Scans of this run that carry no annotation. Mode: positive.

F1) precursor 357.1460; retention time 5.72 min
mz,intensity
86.106,75
89.059,84
91.054,94
107.070,859
108.072,80
110.075,76
113.133,79
124.992,113
153.094,91
187.027,180
259.278,85
264.238,88
275.262,80
276.266,84
305.284,88
322.321,114
339.259,81
340.187,76
355.150,258
355.206,92
355.374,76
357.148,999

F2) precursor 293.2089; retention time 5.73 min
mz,intensity
95.080,260
97.098,294
107.085,220
115.978,240
116.055,206
151.112,573
152.115,299
157.109,235
159.124,294
163.110,196
163.140,274
165.111,240
195.108,250
198.221,260
220.180,206
230.009,230
275.169,338
275.201,235
277.223,220
290.996,225
291.176,284
293.209,999

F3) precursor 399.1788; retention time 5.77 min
mz,intensity
89.059,13
133.085,29
134.090,12
135.087,12
142.938,65
142.959,13
151.098,62
152.100,12
250.178,13
251.190,12
280.150,13
281.247,145
282.249,29
319.224,23
319.284,88
319.343,14
320.291,12
322.138,12
335.184,12
393.001,13
397.256,23
399.180,999

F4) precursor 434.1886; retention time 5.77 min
mz,intensity
225.152,408
241.145,432
243.163,448
259.159,190
261.171,174
269.178,187
287.190,345
288.190,256
297.237,148
313.207,133
331.216,744
348.723,143
349.233,162
393.160,629
394.164,279
402.663,200
411.173,999
412.177,387
413.167,255
425.744,136
429.175,143
432.250,155

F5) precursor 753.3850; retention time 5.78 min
mz,intensity
183.007,35
243.170,40
297.242,56
363.250,68
381.160,61
393.152,62
399.178,999
400.180,116
401.179,44
402.790,41
443.200,75
491.305,39
501.148,44
673.428,86
674.434,67
679.449,35
685.397,35
737.430,37
751.341,135
751.410,69
751.468,66
753.396,116

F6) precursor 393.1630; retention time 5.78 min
mz,intensity
149.025,306
169.055,339
225.147,339
228.105,322
239.140,344
243.157,622
264.269,404
276.223,360
289.230,328
293.285,470
297.245,557
313.214,486
349.210,349
349.296,317
369.119,328
373.229,311
374.168,360
374.284,404
377.200,349
391.208,360
391.250,491
393.157,999

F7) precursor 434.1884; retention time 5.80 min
mz,intensity
96.088,404
123.042,423
148.982,503
158.109,483
184.924,496
191.028,404
193.127,404
198.998,370
219.136,503
225.149,933
231.139,417
268.972,450
331.220,622
375.147,615
375.240,384
393.167,999
409.131,463
411.099,450
411.181,522
427.179,370
429.161,404
432.266,397

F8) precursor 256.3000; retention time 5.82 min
mz,intensity
97.064,10
97.102,13
109.107,10
111.116,10
115.103,10
125.097,12
137.128,10
140.111,12
141.024,11
149.133,10
158.119,11
163.146,9
178.167,9
195.173,13
203.178,10
214.101,9
219.183,10
219.215,12
223.128,14
239.199,11
252.802,13
256.300,999

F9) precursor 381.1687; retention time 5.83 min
mz,intensity
85.035,36
125.128,32
137.133,41
139.161,34
141.164,37
152.961,29
185.019,50
203.987,36
211.206,34
212.208,60
235.135,30
245.196,39
266.221,32
271.173,34
273.177,34
296.303,36
297.240,41
300.235,31
340.272,36
377.116,32
379.250,71
381.170,999

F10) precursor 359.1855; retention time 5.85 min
mz,intensity
97.104,92
107.066,73
113.054,87
148.988,999
149.988,152
150.981,154
165.127,85
166.997,146
171.142,138
172.140,85
173.134,85
183.137,80
189.114,73
199.127,75
217.140,97
277.018,73
282.186,91
305.259,79
355.749,75
357.150,76
357.258,75
359.188,554

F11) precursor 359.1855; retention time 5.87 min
mz,intensity
97.097,86
135.078,78
148.987,999
149.992,113
150.985,97
165.127,79
171.097,91
189.110,75
190.113,86
190.165,79
199.130,86
217.145,165
245.078,131
259.208,89
282.283,75
289.159,130
303.215,107
321.246,88
342.264,97
357.151,122
357.403,78
359.189,365

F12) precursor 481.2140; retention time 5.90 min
mz,intensity
193.113,136
193.154,138
225.151,220
241.147,197
243.163,297
261.178,182
269.178,199
287.185,220
313.199,297
314.210,170
321.207,148
345.235,155
357.228,360
375.244,255
401.260,422
402.260,259
411.287,140
419.263,206
437.194,180
443.203,168
479.293,221
481.215,999

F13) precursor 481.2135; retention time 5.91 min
mz,intensity
111.084,100
223.137,147
225.154,100
241.145,108
243.166,210
261.174,139
269.175,171
287.185,175
313.201,134
331.212,306
349.698,97
357.238,132
358.228,128
375.245,128
376.250,98
401.257,307
402.255,131
419.266,146
437.192,128
443.204,136
479.293,160
481.215,999

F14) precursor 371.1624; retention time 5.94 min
mz,intensity
91.056,99
130.058,114
141.090,86
153.128,113
159.003,89
193.063,123
217.140,150
237.108,104
262.084,81
268.265,123
269.262,91
282.273,168
291.166,109
328.198,188
329.200,81
336.338,94
346.206,103
347.198,92
354.268,82
369.168,308
369.237,141
371.164,999

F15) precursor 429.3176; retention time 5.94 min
mz,intensity
85.066,58
95.086,75
117.052,59
119.083,58
154.932,51
161.136,49
178.084,49
211.928,49
265.053,63
308.262,56
317.182,83
342.655,57
359.894,49
367.184,51
394.344,59
394.910,50
421.705,51
426.817,56
427.231,63
427.359,146
427.808,56
429.318,999

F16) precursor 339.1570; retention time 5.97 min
mz,intensity
111.113,72
140.010,88
142.939,310
152.944,71
155.137,79
159.116,69
171.095,69
180.074,92
209.081,83
211.216,66
227.070,69
241.149,126
251.074,68
252.283,94
266.179,85
296.296,586
315.151,97
318.168,97
336.994,79
337.106,69
337.236,143
339.158,999

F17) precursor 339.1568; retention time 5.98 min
mz,intensity
113.096,105
130.117,79
142.937,213
142.953,68
144.937,73
149.094,95
155.137,79
211.206,71
213.045,95
230.060,68
242.111,76
243.106,81
293.214,79
296.296,234
300.170,90
318.662,82
321.179,65
322.243,70
337.101,197
337.137,76
337.235,171
339.158,999

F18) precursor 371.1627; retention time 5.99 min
mz,intensity
83.086,104
97.066,144
118.040,89
144.104,89
161.063,73
189.091,131
217.079,96
227.058,101
237.129,91
268.267,143
270.284,167
307.147,114
328.196,79
330.209,101
331.182,99
346.215,112
347.220,81
352.701,92
369.166,206
369.200,78
369.338,75
371.165,999

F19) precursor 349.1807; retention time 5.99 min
mz,intensity
96.921,370
97.074,344
163.080,232
181.122,318
190.948,410
191.075,318
200.089,463
208.092,318
210.179,337
215.051,251
259.103,271
261.231,258
268.238,331
289.153,298
309.170,397
313.229,304
330.306,278
333.212,318
344.068,318
347.124,298
347.283,284
349.179,999

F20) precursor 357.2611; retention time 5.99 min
mz,intensity
96.084,77
107.075,103
111.084,106
148.986,112
173.108,72
181.050,89
225.125,108
227.058,95
239.236,99
245.068,81
252.223,99
260.126,79
266.075,118
285.096,89
296.294,287
301.063,95
319.241,74
327.231,72
333.231,81
340.269,103
355.152,110
357.262,999

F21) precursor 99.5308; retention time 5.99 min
mz,intensity
79.017,999
91.028,350
97.029,535

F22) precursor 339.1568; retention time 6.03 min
mz,intensity
83.082,207
131.076,204
137.145,153
142.936,455
160.957,245
198.039,163
212.206,211
258.113,156
267.170,231
268.107,166
271.225,170
287.129,173
292.264,194
294.305,139
296.287,833
315.041,129
321.261,241
337.084,180
337.105,150
337.204,224
337.230,228
339.157,999

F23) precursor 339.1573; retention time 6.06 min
mz,intensity
91.054,123
93.069,163
109.099,171
142.936,514
177.100,161
198.196,161
202.994,121
211.197,131
221.153,104
245.230,134
293.061,121
295.297,112
296.293,249
297.150,147
318.168,169
321.268,115
337.090,121
337.192,110
337.243,115
337.277,107
337.312,104
339.156,999

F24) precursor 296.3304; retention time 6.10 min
mz,intensity
99.079,27
107.087,32
109.100,38
121.065,35
123.110,36
135.118,30
140.078,30
147.087,36
161.129,41
167.179,44
170.053,28
177.161,33
199.777,37
213.121,32
215.083,48
250.944,32
256.008,32
261.183,40
266.130,35
281.111,30
294.244,35
296.333,999

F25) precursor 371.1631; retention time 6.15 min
mz,intensity
88.071,125
91.052,182
107.072,129
111.044,129
173.834,141
182.187,132
233.235,115
261.239,125
263.245,117
268.264,208
282.216,137
294.238,115
311.227,127
328.212,192
333.147,139
346.206,134
349.107,122
353.292,228
354.281,144
363.198,122
369.288,335
371.163,999

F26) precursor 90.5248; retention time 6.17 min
mz,intensity
79.017,539
79.517,255
80.630,75
84.001,330
88.023,999
88.252,88
88.529,481
90.523,234

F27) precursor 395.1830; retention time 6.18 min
mz,intensity
83.048,43
124.079,60
126.944,37
133.081,37
142.938,44
151.113,37
163.059,45
205.043,48
220.204,46
285.126,39
285.170,44
294.210,40
325.164,42
343.175,45
352.226,42
355.725,44
359.242,41
375.159,41
384.725,52
393.215,50
393.260,91
395.183,999

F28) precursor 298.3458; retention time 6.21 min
mz,intensity
89.060,39
93.069,32
95.082,41
119.085,29
137.131,32
160.989,30
183.172,31
189.006,34
212.125,33
224.209,29
239.258,33
251.197,26
258.254,33
264.086,37
268.271,26
269.129,32
279.239,26
280.234,26
282.246,25
282.282,25
296.323,68
298.347,999

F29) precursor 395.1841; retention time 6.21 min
mz,intensity
106.037,89
149.038,91
155.068,80
156.994,83
163.080,95
176.069,97
178.095,91
209.055,109
211.100,80
221.114,85
248.093,77
299.164,103
310.335,74
311.266,89
335.229,98
337.119,83
339.169,87
354.178,71
381.690,91
384.737,94
393.296,75
395.182,999

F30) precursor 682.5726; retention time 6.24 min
mz,intensity
127.079,25
133.099,22
137.133,22
284.331,999
284.947,24
285.334,216
323.108,25
360.333,22
365.132,69
384.237,24
395.185,41
413.203,29
422.801,23
437.304,25
450.778,25
488.258,25
573.303,23
635.419,22
679.457,216
679.929,67
680.373,22
680.462,122

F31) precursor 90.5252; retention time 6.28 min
mz,intensity
79.018,663
88.004,481
88.022,999

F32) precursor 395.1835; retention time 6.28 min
mz,intensity
123.117,97
142.938,110
151.147,143
155.003,147
211.146,92
215.127,120
220.218,110
261.089,159
273.173,143
274.180,122
279.102,127
299.126,115
305.239,170
310.161,136
345.672,166
361.236,138
361.709,145
362.663,108
380.722,101
393.217,161
393.259,108
395.184,999

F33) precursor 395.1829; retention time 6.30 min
mz,intensity
125.068,364
133.082,224
138.922,288
152.959,233
164.996,229
198.146,275
218.126,292
239.150,275
240.136,237
245.155,262
301.339,258
312.092,229
325.139,224
328.179,271
340.254,224
353.172,245
364.690,271
368.722,250
385.737,254
393.215,390
393.260,229
395.181,999

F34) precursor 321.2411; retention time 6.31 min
mz,intensity
113.094,88
114.973,44
133.989,90
139.109,88
175.149,90
175.188,29
211.167,64
263.242,90
277.098,115
281.251,122
291.152,73
303.139,76
303.236,57
319.110,59
319.188,64
319.222,128
321.240,999

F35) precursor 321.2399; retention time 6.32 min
mz,intensity
111.116,65
121.105,79
125.135,59
137.131,62
139.147,77
149.133,74
153.163,58
207.175,68
233.119,80
235.056,83
245.966,92
249.179,58
261.141,98
265.150,68
281.245,199
298.001,77
303.234,149
304.252,70
316.099,91
319.181,68
319.213,62
321.240,999

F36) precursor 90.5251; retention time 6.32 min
mz,intensity
79.017,581
88.023,418
90.527,999

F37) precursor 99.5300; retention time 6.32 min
mz,intensity
74.937,803
79.014,966
88.023,983
90.009,983
94.949,983
97.027,999

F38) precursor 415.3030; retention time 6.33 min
mz,intensity
102.066,25
109.032,27
133.089,49
155.165,23
162.054,26
166.064,24
178.013,29
187.158,22
271.268,25
289.180,27
297.280,223
298.284,43
333.290,35
334.291,24
347.179,24
371.149,24
397.294,25
399.215,26
400.283,23
413.273,27
413.326,27
415.303,999

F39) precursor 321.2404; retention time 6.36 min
mz,intensity
95.082,100
109.100,75
111.008,79
126.060,92
179.144,89
211.173,87
222.098,77
222.228,89
253.872,60
263.232,80
267.115,120
281.263,90
283.106,67
292.135,60
293.129,107
297.023,77
303.146,65
303.256,79
305.207,63
316.750,84
319.192,92
321.237,999

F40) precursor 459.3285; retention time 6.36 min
mz,intensity
142.939,162
153.087,74
171.129,111
179.098,89
180.012,75
186.084,80
211.173,90
282.006,81
286.101,77
289.203,80
317.211,84
393.187,89
395.167,90
404.936,97
415.178,94
419.163,77
419.244,99
423.358,86
441.279,75
443.363,74
457.221,999
459.329,761

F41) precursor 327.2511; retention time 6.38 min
mz,intensity
81.074,133
97.105,180
133.101,94
150.136,115
151.147,96
161.128,87
165.160,96
179.178,117
189.041,87
197.155,120
239.139,91
254.259,78
261.227,92
263.238,82
267.267,106
273.255,77
275.153,122
280.267,91
286.296,96
296.155,80
307.248,85
327.249,999

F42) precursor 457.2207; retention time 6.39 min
mz,intensity
105.068,58
114.097,61
121.065,77
133.085,58
142.933,96
159.081,62
189.112,61
195.127,104
245.130,58
271.189,58
302.217,83
333.133,66
333.162,53
377.325,114
390.241,66
394.202,57
411.220,63
414.214,54
419.322,61
439.266,61
455.334,158
457.218,999

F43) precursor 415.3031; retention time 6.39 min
mz,intensity
89.060,167
123.075,117
124.990,128
133.082,219
151.099,206
152.099,130
217.184,119
231.057,145
232.060,117
235.978,117
241.043,117
287.253,119
297.280,709
298.288,158
310.315,132
315.165,124
331.685,163
333.300,531
333.338,115
395.238,126
413.202,217
415.301,999

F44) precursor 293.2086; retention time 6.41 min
mz,intensity
105.068,186
133.096,295
163.110,229
166.074,306
169.099,268
179.138,142
193.118,328
209.003,262
226.965,284
237.099,93
246.144,289
247.163,202
253.137,279
259.202,55
277.212,339
290.816,76
293.205,999

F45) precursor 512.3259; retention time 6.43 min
mz,intensity
89.060,29
117.056,33
125.063,37
199.127,37
210.118,32
222.184,32
244.147,33
265.173,35
279.179,35
282.093,29
301.139,28
302.689,38
333.188,30
367.223,29
375.718,30
385.178,30
463.796,37
475.827,36
501.339,30
501.772,29
509.314,30
512.323,999

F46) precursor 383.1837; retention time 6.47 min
mz,intensity
142.937,176
152.995,42
165.124,40
187.144,44
204.943,45
227.130,38
243.202,45
245.069,64
261.104,39
267.089,48
297.192,56
324.326,494
324.375,48
325.331,92
333.693,40
338.421,48
343.212,38
359.229,61
368.287,45
381.203,48
381.291,75
383.184,999

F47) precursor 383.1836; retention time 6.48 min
mz,intensity
93.079,50
97.109,52
109.096,57
110.847,59
142.938,97
151.023,46
182.026,47
228.126,54
237.169,73
239.119,66
282.136,53
298.142,52
319.205,48
324.326,493
325.333,77
333.376,62
341.209,53
353.190,69
368.340,45
381.163,100
381.233,50
383.182,999

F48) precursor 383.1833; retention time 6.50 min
mz,intensity
102.089,50
107.064,54
113.136,43
124.992,52
137.142,60
142.087,52
142.937,227
169.131,59
171.009,42
297.273,50
304.151,51
323.831,44
324.321,261
325.319,50
338.197,45
341.219,49
342.184,50
351.144,64
359.226,43
381.164,45
381.239,57
383.185,999

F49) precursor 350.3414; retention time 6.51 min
mz,intensity
95.080,72
97.096,86
109.099,77
120.075,94
123.117,77
123.960,81
133.101,69
145.066,92
163.153,145
175.077,69
193.156,72
207.200,84
222.178,71
238.215,73
240.117,82
303.298,72
313.250,77
321.307,115
330.396,80
333.322,73
348.341,79
350.342,999

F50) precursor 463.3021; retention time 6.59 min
mz,intensity
113.126,71
133.082,85
153.101,72
159.111,66
166.082,67
188.102,140
191.061,63
253.073,65
253.180,92
289.173,75
297.207,91
323.222,70
325.266,75
341.238,75
359.246,82
415.178,95
421.188,235
435.192,82
439.203,124
461.236,65
461.779,67
463.302,999

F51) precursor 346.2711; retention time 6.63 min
mz,intensity
97.103,89
106.049,62
141.088,63
149.065,65
157.127,72
209.196,55
247.235,61
249.166,70
278.179,76
281.251,69
283.258,89
304.158,69
306.669,57
309.191,58
309.288,103
325.965,66
326.260,59
327.299,77
329.236,61
343.876,55
344.252,86
346.273,999

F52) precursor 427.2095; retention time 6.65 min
mz,intensity
89.059,53
99.081,28
121.105,34
142.940,90
144.941,28
148.993,34
151.006,31
151.098,64
171.100,29
177.108,30
267.157,28
309.270,31
311.293,45
324.329,95
347.245,29
347.315,75
387.218,64
424.277,30
425.162,34
425.245,32
425.289,41
427.210,999

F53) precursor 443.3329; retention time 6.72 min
mz,intensity
95.086,32
171.082,30
210.107,31
211.144,31
251.184,30
279.212,31
295.193,58
309.278,263
310.284,65
313.197,36
331.219,45
346.724,30
349.211,35
363.115,27
385.287,29
398.358,28
403.174,40
404.182,28
421.192,89
422.195,43
423.235,32
443.335,999

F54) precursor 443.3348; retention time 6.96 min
mz,intensity
83.084,19
99.116,19
123.115,21
125.099,24
135.120,23
170.076,19
213.170,24
228.126,21
259.035,19
325.311,26
333.111,17
346.260,20
384.250,24
394.747,19
397.185,18
426.253,17
426.327,19
427.853,23
428.389,21
439.224,20
441.227,23
443.335,999

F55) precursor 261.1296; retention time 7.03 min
mz,intensity
125.105,97
208.095,107
248.049,61
261.131,999

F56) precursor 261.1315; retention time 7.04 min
mz,intensity
109.104,142
240.185,175
242.798,58
259.195,100
261.131,999

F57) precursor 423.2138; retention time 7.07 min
mz,intensity
85.095,108
89.059,114
133.087,98
146.091,131
169.187,126
187.150,108
193.196,118
199.122,110
239.152,298
240.028,128
240.957,98
257.238,122
272.275,139
287.119,130
313.211,104
352.230,100
381.203,240
388.768,102
421.256,104
421.292,190
421.341,269
423.215,999

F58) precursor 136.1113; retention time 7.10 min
mz,intensity
121.086,64
136.112,999

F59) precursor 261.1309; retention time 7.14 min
mz,intensity
95.082,104
132.901,180
203.146,116
220.059,88
221.155,95
228.009,116
239.128,99
261.131,999

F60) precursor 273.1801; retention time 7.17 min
mz,intensity
100.113,188
105.078,251
110.102,241
125.092,251
175.143,299
183.174,323
211.152,241
213.207,58
229.222,217
230.221,217
255.167,140
262.055,121
273.176,999

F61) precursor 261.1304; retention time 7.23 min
mz,intensity
80.943,74
167.864,74
192.944,100
203.141,100
217.143,89
261.130,999

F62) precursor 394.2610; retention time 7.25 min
mz,intensity
89.058,56
130.160,64
137.135,44
145.102,41
152.074,44
187.027,50
241.146,49
247.119,44
257.931,41
265.144,69
297.181,39
317.186,50
352.222,44
353.280,44
354.268,55
355.209,51
369.315,47
377.336,43
391.756,64
392.333,49
392.730,51
394.262,999

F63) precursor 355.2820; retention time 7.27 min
mz,intensity
74.890,55
97.066,71
100.079,64
103.076,51
128.118,59
135.118,63
183.026,54
193.157,66
216.920,50
233.156,63
282.283,61
285.106,61
289.935,61
296.334,58
303.303,51
325.678,51
331.305,86
338.340,181
346.394,51
353.269,126
353.357,62
355.282,999

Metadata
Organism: Homo sapiens
Instrument: maXis
Time: 4 months after first collection (Time2)
Extract: ethanol-water (1:1)
Material: hand skin swab
Method: maXis Impact, ESI positive
Project: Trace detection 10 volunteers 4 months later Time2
